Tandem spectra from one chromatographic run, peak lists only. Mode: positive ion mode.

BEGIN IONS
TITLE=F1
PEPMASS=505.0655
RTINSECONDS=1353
130.1594 31
174.0917 7
186.0916 6
194.0370 12
205.0657 33
208.0527 42
237.0559 100
238.0592 8
250.0536 4
270.0354 12
279.1165 12
426.0806 15
441.1040 16
505.0653 68
END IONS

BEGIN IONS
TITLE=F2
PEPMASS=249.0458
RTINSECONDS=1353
171.0678 20
186.0915 4
203.0578 54
217.0735 8
235.0296 100
END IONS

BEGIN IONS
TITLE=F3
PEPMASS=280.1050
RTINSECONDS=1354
157.0889 74
158.0922 12
170.0970 11
171.1044 26
172.0760 71
172.1074 9
173.0793 10
174.0919 4
186.0915 6
187.0956 5
264.0931 100
265.0964 23
266.0898 6
END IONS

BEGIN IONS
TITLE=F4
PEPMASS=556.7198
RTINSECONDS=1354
171.1046 12
186.0917 9
264.0930 6
278.1087 10
279.1165 100
280.1201 5
END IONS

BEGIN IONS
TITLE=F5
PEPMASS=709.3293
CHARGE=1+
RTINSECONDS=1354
170.0966 4
171.1045 10
172.0759 6
174.0917 8
186.0917 13
234.0585 8
264.0931 11
278.1086 4
279.1166 100
280.1198 11
310.1430 7
END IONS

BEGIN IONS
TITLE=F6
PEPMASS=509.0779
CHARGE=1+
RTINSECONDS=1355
111.0016 5
136.0219 9
170.0967 6
174.0917 11
186.0916 11
214.0438 8
235.0667 8
239.0524 6
246.0158 48
247.0236 100
248.0255 6
258.0157 10
274.0105 7
279.1162 6
END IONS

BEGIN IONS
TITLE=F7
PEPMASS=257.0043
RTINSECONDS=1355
57.0707 4
69.0706 4
85.1019 9
88.0222 100
89.0257 14
90.0179 31
113.0966 4
121.1016 3
169.9896 22
238.0517 3
240.0970 6
END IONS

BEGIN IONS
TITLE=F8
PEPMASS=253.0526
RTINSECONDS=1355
69.0706 5
87.0811 7
167.9939 100
171.0681 20
173.0746 4
203.0580 25
204.0611 7
205.0644 5
236.0563 24
237.0271 61
237.0626 14
238.0295 16
238.0593 7
253.0533 31
END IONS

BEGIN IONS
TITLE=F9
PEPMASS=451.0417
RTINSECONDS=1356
140.0927 5
171.1044 3
174.0916 6
186.0918 5
252.0689 5
295.1231 5
323.1184 11
327.1133 12
387.0805 100
388.0766 21
END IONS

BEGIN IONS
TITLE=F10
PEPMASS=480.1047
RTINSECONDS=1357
186.0917 4
308.1305 3
340.1211 11
416.1436 100
417.1448 25
END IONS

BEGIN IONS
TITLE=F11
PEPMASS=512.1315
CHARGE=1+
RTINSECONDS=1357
170.0603 15
171.1045 29
174.0916 15
186.0917 61
217.0736 9
220.0430 12
234.0222 100
235.0257 9
249.0191 8
263.0852 15
278.1087 36
279.1160 24
435.1001 8
512.1315 10
END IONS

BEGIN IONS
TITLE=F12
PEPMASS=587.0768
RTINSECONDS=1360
88.0222 45
151.9660 100
186.0918 6
278.1087 4
279.1162 5
314.1088 17
332.9434 11
END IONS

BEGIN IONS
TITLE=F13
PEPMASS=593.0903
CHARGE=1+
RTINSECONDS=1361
88.0222 53
151.9660 100
174.0918 3
186.0916 5
250.0535 12
279.1164 9
320.1226 11
END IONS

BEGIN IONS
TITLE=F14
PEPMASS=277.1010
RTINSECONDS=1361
170.0967 4
171.1044 96
186.0915 100
END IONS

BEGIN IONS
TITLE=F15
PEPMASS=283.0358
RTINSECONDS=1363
109.1014 4
157.0890 14
158.0923 41
159.0957 5
171.1022 10
172.0761 16
172.1078 15
173.0794 43
233.1328 7
235.0301 5
266.0885 5
267.0920 79
268.0928 12
283.0363 100
END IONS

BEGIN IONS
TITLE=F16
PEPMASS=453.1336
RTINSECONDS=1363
171.1043 2
174.0918 4
186.0917 4
323.1185 4
325.1154 3
327.1134 5
329.1133 3
357.1003 5
387.0805 18
388.0780 6
389.0756 46
390.0746 6
397.0713 8
453.1343 100
END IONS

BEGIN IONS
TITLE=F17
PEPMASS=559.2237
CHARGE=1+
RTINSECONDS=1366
88.0223 11
157.0887 5
171.1045 9
172.0760 17
173.0798 6
176.0708 6
186.0917 11
236.0379 10
250.0538 6
264.0931 14
265.0962 10
279.1166 100
280.1199 66
281.1143 37
END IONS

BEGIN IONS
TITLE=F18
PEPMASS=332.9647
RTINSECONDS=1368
166.9861 23
171.1045 18
172.0759 8
174.0916 7
186.0916 100
203.0942 7
332.9649 16
END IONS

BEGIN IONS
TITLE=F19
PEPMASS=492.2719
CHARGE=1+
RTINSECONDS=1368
92.1109 55
170.0967 33
171.1046 39
172.1082 4
174.0917 21
186.0918 7
187.1128 3
202.0866 4
234.0588 29
235.0624 4
252.0687 5
279.1159 5
325.1618 100
326.1653 10
END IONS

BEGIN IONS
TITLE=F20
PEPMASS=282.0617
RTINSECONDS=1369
157.0888 61
158.0923 16
159.0960 10
167.9940 20
170.0970 9
171.1045 21
172.0759 59
172.1078 11
173.0797 15
174.0825 8
264.0503 6
266.0887 100
267.0922 19
282.0605 5
END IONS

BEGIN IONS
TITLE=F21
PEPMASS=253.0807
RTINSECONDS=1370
69.0707 5
87.0811 5
167.9939 100
171.0680 13
172.0715 4
203.0581 25
204.0609 5
205.0643 4
236.0565 32
237.0268 52
237.0621 26
238.0297 12
238.0592 10
253.0826 29
END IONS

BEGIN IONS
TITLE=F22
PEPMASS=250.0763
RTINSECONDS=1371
171.0681 25
186.0910 4
203.0580 24
235.0301 100
236.0333 11
236.0616 7
END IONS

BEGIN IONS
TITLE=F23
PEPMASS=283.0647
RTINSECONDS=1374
57.0343 9
97.0654 3
158.0923 5
167.9939 100
168.9971 16
169.9895 12
172.0760 4
173.0795 13
208.0252 3
264.0514 25
265.0544 10
266.0474 5
267.0921 17
283.0659 7
END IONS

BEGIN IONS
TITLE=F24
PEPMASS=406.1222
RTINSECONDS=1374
123.0833 3
170.0994 4
171.1045 5
174.0943 10
182.0723 3
186.0918 10
203.0942 5
234.0584 3
298.1348 4
362.0964 100
363.0983 24
376.2598 5
378.1274 11
406.1218 28
END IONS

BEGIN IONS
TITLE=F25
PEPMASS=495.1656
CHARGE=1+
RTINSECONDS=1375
57.0707 24
92.1109 28
95.0862 21
170.0967 42
171.1043 67
174.0917 100
186.0917 40
203.0944 46
234.0585 25
279.1171 18
327.1586 36
422.1774 25
448.1569 72
495.1661 54
END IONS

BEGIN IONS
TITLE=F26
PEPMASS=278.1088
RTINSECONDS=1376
157.0889 47
170.0966 10
171.1045 63
172.0760 44
172.1073 5
186.0918 38
187.0952 4
264.0931 100
278.1087 7
END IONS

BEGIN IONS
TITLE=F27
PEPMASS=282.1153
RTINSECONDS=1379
57.0344 7
157.0889 23
158.0925 6
167.9940 100
168.9971 5
170.0968 4
171.1043 9
172.0760 26
172.1073 4
173.0796 6
264.0516 32
266.0888 40
267.0919 9
282.1154 33
END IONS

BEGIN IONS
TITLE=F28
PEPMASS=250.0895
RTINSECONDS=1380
171.0681 23
186.0914 3
203.0581 21
235.0302 100
236.0337 10
236.0619 28
END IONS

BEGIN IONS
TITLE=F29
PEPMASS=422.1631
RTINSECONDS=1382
252.0692 27
376.2602 100
377.2633 33
END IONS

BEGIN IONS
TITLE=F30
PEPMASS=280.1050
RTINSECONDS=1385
157.0888 66
158.0922 12
170.0963 10
171.1047 29
172.0760 68
172.1075 11
173.0792 14
186.0915 5
264.0930 100
265.0963 34
266.0909 7
END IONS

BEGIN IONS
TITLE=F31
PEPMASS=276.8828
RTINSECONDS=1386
170.0967 3
171.1045 55
186.0915 100
END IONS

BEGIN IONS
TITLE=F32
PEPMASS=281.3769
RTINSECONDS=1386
157.0889 54
158.0923 11
159.0956 8
165.0914 6
167.9939 47
170.0966 11
171.1044 20
172.0760 50
172.1075 9
173.0793 10
174.0805 5
264.0515 15
266.0888 100
267.0922 15
END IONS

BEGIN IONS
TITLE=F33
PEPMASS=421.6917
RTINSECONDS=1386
63.0004 7
89.0602 4
107.0264 4
170.0967 4
174.0917 4
252.0691 19
376.2602 100
377.2633 23
END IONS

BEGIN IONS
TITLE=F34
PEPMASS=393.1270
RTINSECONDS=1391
170.0967 12
171.1038 3
174.0916 8
285.1388 4
286.1466 6
376.2602 100
377.2635 14
393.1271 19
END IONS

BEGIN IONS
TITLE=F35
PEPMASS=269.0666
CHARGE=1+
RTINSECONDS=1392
81.0706 12
109.1017 4
167.9940 5
168.9972 7
169.9896 100
170.9930 16
171.9851 3
250.0518 10
251.0555 3
269.0653 5
END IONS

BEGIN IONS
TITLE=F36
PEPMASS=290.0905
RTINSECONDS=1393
88.0222 100
113.0602 8
119.9940 7
121.0288 3
121.9898 8
171.1045 7
203.0767 11
257.1110 5
262.0536 9
276.0754 4
END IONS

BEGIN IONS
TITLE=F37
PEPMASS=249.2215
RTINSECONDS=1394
84.0450 4
109.1015 3
171.0682 19
171.0910 4
185.1079 3
203.0582 22
217.0737 4
220.0795 4
235.0302 100
END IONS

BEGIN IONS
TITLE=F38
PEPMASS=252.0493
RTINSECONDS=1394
170.0965 4
171.1045 11
236.0349 8
236.0616 100
237.0259 5
237.0628 29
238.0592 5
252.0491 4
END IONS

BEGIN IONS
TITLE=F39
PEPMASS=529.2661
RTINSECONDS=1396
88.0222 6
92.1109 22
129.1050 33
170.0966 18
171.1045 41
172.0761 14
174.0916 32
186.0915 13
234.0586 31
279.1163 7
294.0674 14
295.0704 13
325.1618 100
326.1668 15
END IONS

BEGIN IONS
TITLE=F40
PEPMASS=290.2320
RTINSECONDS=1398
88.0222 100
113.0603 7
119.9941 4
121.0288 7
121.9900 6
171.1046 6
197.0602 3
203.0766 12
276.0751 5
END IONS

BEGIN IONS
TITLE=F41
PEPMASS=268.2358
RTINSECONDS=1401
81.0706 7
109.1017 3
167.9940 5
168.9973 6
169.9896 100
170.9931 6
250.0521 16
END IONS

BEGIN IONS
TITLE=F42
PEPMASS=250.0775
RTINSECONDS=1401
170.0966 4
171.0682 16
171.0921 5
171.1051 7
172.0762 3
185.1078 5
203.0581 20
220.0791 5
235.0302 79
236.0348 8
236.0617 100
250.0778 42
END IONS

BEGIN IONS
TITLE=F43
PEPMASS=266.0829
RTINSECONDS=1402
81.0706 6
167.9939 100
168.9972 6
248.0566 15
251.0614 7
END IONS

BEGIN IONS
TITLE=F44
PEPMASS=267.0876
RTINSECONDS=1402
81.0716 7
167.9940 100
168.9971 18
169.9895 14
248.0566 13
249.0596 5
251.0615 8
END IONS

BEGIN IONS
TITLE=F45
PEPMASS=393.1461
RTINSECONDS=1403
170.0967 21
171.1036 5
174.0916 15
186.0918 3
202.0865 3
234.0587 6
252.0693 3
285.1392 7
286.1465 9
314.1415 3
376.2602 100
377.2637 16
END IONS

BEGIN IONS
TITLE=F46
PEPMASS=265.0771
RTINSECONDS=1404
81.0705 6
157.0889 7
167.9939 100
171.1044 4
172.0759 6
248.0565 16
251.0614 64
END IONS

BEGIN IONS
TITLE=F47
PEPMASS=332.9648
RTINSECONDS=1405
57.0707 4
88.0222 7
97.0654 4
109.1017 4
119.0860 5
166.9861 47
171.1044 17
172.0760 4
174.0916 5
175.0159 5
176.0193 4
186.0917 100
203.0942 4
332.9650 36
END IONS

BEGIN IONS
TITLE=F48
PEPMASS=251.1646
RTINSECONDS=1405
157.0889 27
170.0973 5
171.1042 9
172.0759 32
173.0795 3
235.0305 4
236.0359 6
236.0617 100
237.0636 14
END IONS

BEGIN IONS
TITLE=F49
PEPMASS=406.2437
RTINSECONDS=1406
88.0222 4
95.0860 3
97.0654 4
160.0761 4
170.0965 6
171.1044 15
174.0916 24
186.0916 13
202.0863 4
203.0943 17
234.0591 6
332.1346 7
333.1377 3
390.2757 100
END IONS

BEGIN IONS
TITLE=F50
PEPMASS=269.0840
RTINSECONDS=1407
81.0706 5
88.0222 3
168.9972 3
169.9896 50
170.9930 7
171.1044 7
172.0760 4
250.0519 6
252.0657 4
253.0574 100
254.0605 22
269.0851 34
END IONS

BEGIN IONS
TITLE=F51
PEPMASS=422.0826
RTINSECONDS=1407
170.0966 11
171.1045 5
174.0916 11
186.0916 4
187.0859 4
188.0947 9
218.0636 3
234.0584 6
235.0656 4
236.0746 4
252.0690 15
376.2600 100
377.2631 29
END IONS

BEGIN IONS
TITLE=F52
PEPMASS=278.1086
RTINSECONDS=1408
157.0888 46
170.0966 10
171.1045 69
172.0759 44
172.1072 5
186.0917 47
187.0954 4
264.0931 100
278.1088 8
END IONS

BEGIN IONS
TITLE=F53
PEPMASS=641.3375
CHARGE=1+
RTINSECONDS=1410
251.0615 13
265.0767 3
266.0850 100
267.0884 9
279.1165 6
280.1197 4
281.1129 3
293.1862 4
302.1867 4
376.2602 96
377.2633 12
END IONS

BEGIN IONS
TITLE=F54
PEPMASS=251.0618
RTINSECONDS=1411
157.0889 44
158.0924 4
172.0760 55
173.0795 5
203.0582 2
235.0303 4
236.0618 20
237.0457 2
237.0635 2
251.0613 100
END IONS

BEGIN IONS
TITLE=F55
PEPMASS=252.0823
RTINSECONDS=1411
156.0811 6
157.0889 69
158.0924 13
172.0760 100
173.0795 20
236.0617 34
237.0457 7
237.0635 6
END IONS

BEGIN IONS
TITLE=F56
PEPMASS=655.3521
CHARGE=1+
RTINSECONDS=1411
171.1044 3
186.0920 4
251.0614 13
265.0766 6
266.0850 98
267.0885 8
279.1165 26
280.1199 7
376.2604 14
377.2637 5
390.2758 100
391.2790 15
END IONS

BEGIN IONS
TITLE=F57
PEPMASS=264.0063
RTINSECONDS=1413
144.0811 3
157.0889 21
168.0810 16
169.0889 22
170.0965 7
171.1045 61
172.0759 31
186.0917 100
222.0347 9
END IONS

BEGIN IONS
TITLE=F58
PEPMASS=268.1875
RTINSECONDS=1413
157.0890 3
169.9895 4
170.0967 4
171.1041 8
172.1079 7
173.0792 4
251.0614 8
252.0647 100
253.0569 100
254.0605 10
END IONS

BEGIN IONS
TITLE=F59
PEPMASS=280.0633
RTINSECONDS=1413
157.0889 64
158.0920 8
170.0969 11
171.1043 25
172.0761 53
172.1076 12
173.0797 9
186.0918 5
187.0953 7
264.0932 100
265.0963 21
280.0643 6
END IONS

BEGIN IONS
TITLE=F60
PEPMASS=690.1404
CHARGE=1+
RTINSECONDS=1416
171.1046 20
174.0918 25
186.0917 23
203.0945 39
235.0666 29
266.0845 28
347.0614 16
376.0901 16
377.0962 100
378.0993 14
391.1118 36
392.1194 79
455.0742 19
456.0805 14
END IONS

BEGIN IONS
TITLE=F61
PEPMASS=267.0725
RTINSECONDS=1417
157.0890 4
170.0966 4
171.1045 6
172.0761 4
251.0614 100
252.0645 17
253.0562 3
END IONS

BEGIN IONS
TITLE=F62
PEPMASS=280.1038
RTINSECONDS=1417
157.0889 74
158.0921 11
170.0971 9
171.1046 31
172.0760 68
172.1074 15
173.0793 12
186.0921 8
187.0952 9
264.0931 100
265.0966 27
END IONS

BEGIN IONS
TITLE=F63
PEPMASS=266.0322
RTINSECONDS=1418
170.0966 3
171.1046 7
251.0615 100
252.0645 8
END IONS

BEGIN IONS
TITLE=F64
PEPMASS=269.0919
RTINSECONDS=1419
171.1044 6
172.0763 3
252.0653 3
253.0571 100
254.0604 21
END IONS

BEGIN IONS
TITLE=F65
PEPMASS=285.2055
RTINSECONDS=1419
57.0707 3
85.0655 4
85.1019 3
88.0222 11
95.0862 3
109.1017 4
113.0966 7
119.9940 100
221.1903 6
225.1278 3
240.2325 26
249.1852 3
270.0228 14
271.0242 3
END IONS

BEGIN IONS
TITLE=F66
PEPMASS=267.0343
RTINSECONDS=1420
157.0890 4
170.0968 4
171.1047 6
172.0759 3
251.0615 100
252.0646 18
253.0575 4
END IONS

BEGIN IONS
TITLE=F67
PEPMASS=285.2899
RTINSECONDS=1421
88.0222 12
113.0967 4
119.9941 100
221.1904 3
240.2326 16
270.0230 6
285.2904 8
END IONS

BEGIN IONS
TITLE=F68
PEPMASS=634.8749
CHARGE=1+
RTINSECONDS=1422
88.0222 100
186.0917 5
265.0776 4
266.0847 15
279.1164 4
302.9182 4
348.9021 22
END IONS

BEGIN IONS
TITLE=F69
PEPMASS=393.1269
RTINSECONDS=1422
88.0221 5
133.0321 5
170.0967 54
171.1043 15
174.0917 33
186.0918 9
202.0862 7
234.0585 12
285.1391 17
286.1462 21
314.1411 10
376.2601 100
377.2635 15
393.1273 69
END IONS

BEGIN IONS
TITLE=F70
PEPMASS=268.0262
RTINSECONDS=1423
171.1037 5
172.1077 6
251.0611 7
252.0112 5
252.0645 100
253.0044 4
253.0567 50
254.0618 4
268.0275 4
END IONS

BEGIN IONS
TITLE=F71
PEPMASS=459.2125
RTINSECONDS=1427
122.0848 15
146.0967 5
170.0967 25
171.1043 5
174.0916 38
180.1581 3
186.0916 11
202.0867 8
234.0586 51
309.1400 9
310.1426 100
END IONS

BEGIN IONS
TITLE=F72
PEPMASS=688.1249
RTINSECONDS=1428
186.0917 25
236.0380 41
251.0614 44
323.1545 28
338.1776 39
357.0818 61
390.1043 33
391.1114 100
401.1328 26
402.1396 34
411.0233 26
438.0710 51
455.0738 73
465.0947 25
END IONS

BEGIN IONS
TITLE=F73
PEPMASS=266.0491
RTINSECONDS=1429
167.9939 7
171.1045 7
251.0077 9
251.0615 100
252.0645 11
END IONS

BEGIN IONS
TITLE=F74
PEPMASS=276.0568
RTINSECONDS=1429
157.0889 27
172.0759 100
173.0795 9
276.0566 60
END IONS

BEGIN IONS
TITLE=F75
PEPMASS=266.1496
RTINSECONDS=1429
167.9939 7
171.1046 5
251.0078 9
251.0614 100
252.0647 10
END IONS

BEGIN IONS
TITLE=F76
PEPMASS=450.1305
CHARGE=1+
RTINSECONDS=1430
140.0926 5
170.0969 6
171.1045 49
172.1076 4
174.0916 12
185.1074 5
186.0916 7
202.0691 16
203.0945 11
215.0640 47
216.0681 5
279.0259 100
280.0281 15
387.0798 4
END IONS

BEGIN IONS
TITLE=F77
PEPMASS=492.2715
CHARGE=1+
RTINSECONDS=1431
92.1109 83
170.0966 43
171.1045 56
172.1078 6
174.0916 30
186.0916 12
187.1127 6
202.0864 7
212.2118 5
234.0586 39
235.0614 6
252.0685 9
325.1617 100
326.1644 11
END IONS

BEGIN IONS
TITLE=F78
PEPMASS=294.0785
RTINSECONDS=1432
57.0711 4
85.0291 9
157.0888 8
170.0966 5
171.1041 5
172.0763 8
186.0917 15
187.0948 3
221.1177 9
265.1009 4
277.0593 4
278.0537 100
279.0563 24
294.0798 40
END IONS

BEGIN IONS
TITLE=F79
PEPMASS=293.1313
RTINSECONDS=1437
157.0886 8
158.0923 6
170.0968 5
171.1045 9
172.0761 7
173.0796 7
186.0916 16
265.1000 5
276.0567 6
277.0597 100
278.0536 94
278.1094 4
279.0559 10
293.1335 13
END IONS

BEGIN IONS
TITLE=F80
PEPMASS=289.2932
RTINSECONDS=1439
57.0707 4
88.0222 19
88.0763 5
90.0179 5
95.0863 3
106.0868 14
119.9941 98
120.9984 5
121.9898 100
171.1045 14
172.0760 3
186.0917 22
276.0567 85
289.2936 22
END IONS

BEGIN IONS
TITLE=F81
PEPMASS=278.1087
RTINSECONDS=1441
157.0888 46
170.0966 11
171.1044 58
172.0759 44
172.1070 4
186.0916 34
187.0950 3
264.0930 100
278.1090 6
END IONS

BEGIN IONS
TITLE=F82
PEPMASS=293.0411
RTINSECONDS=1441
157.0884 5
171.1036 8
172.0761 6
186.0916 23
276.0562 6
277.0598 100
278.0187 18
278.0551 54
278.1089 7
279.0573 8
293.0421 5
END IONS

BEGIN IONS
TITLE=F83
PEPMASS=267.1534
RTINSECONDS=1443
84.0437 8
127.0506 10
167.9940 8
168.9971 5
169.9898 5
171.1044 6
172.0757 4
172.1080 6
210.0876 28
211.0912 7
251.0614 72
252.0117 4
252.0646 100
253.0567 27
END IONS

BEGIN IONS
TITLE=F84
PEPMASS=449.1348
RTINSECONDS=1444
170.0966 9
171.1045 39
174.0917 6
186.0919 5
202.0690 11
203.0944 4
215.0641 32
247.0541 5
279.0260 100
END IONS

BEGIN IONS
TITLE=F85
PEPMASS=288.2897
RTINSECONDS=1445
88.0222 16
106.0868 7
119.9941 100
120.9972 16
121.9898 46
288.2900 37
END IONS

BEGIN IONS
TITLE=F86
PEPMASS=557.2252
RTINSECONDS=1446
88.0222 57
89.0256 3
90.0180 3
123.0809 4
171.1042 3
172.0759 4
186.0918 6
264.0930 7
279.1166 100
279.1942 3
280.1197 9
348.9020 7
349.9047 5
350.8996 17
END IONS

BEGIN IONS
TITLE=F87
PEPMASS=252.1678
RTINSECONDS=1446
57.0707 33
81.0706 5
123.0808 5
139.0392 9
157.0889 6
170.0966 5
171.1045 9
172.0761 11
195.1020 75
196.1054 14
236.0618 100
237.0626 39
238.0580 7
252.1677 18
END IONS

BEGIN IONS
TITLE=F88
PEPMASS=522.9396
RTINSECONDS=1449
88.0222 5
95.0862 3
108.0449 4
174.0375 4
174.0916 3
203.0768 11
266.0847 4
274.8828 16
292.8935 5
313.9226 14
314.9254 6
315.9220 100
316.9253 8
END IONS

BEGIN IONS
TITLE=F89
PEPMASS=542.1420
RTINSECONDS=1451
157.0889 26
169.0890 22
170.0968 10
171.1046 13
172.0760 100
174.0917 27
186.0917 12
202.0871 7
234.0588 13
263.0857 9
308.0830 61
309.0856 6
325.1703 18
471.1049 14
END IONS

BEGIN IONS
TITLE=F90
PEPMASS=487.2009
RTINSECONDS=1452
123.0809 5
170.0968 8
171.1042 5
174.0917 22
186.0916 7
202.0864 5
234.0586 15
262.0700 4
279.1163 5
302.1031 4
310.1384 5
325.1618 100
326.1648 10
487.2007 11
END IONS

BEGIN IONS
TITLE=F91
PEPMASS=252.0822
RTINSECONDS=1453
57.0707 38
139.0393 9
157.0887 6
170.0967 5
171.1045 8
172.0761 9
195.1019 98
196.1053 16
236.0617 100
237.0625 30
238.0590 6
END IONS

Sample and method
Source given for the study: environmental samples
This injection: material: fracking fluid; method: amino acid targeted analysis
Dataset: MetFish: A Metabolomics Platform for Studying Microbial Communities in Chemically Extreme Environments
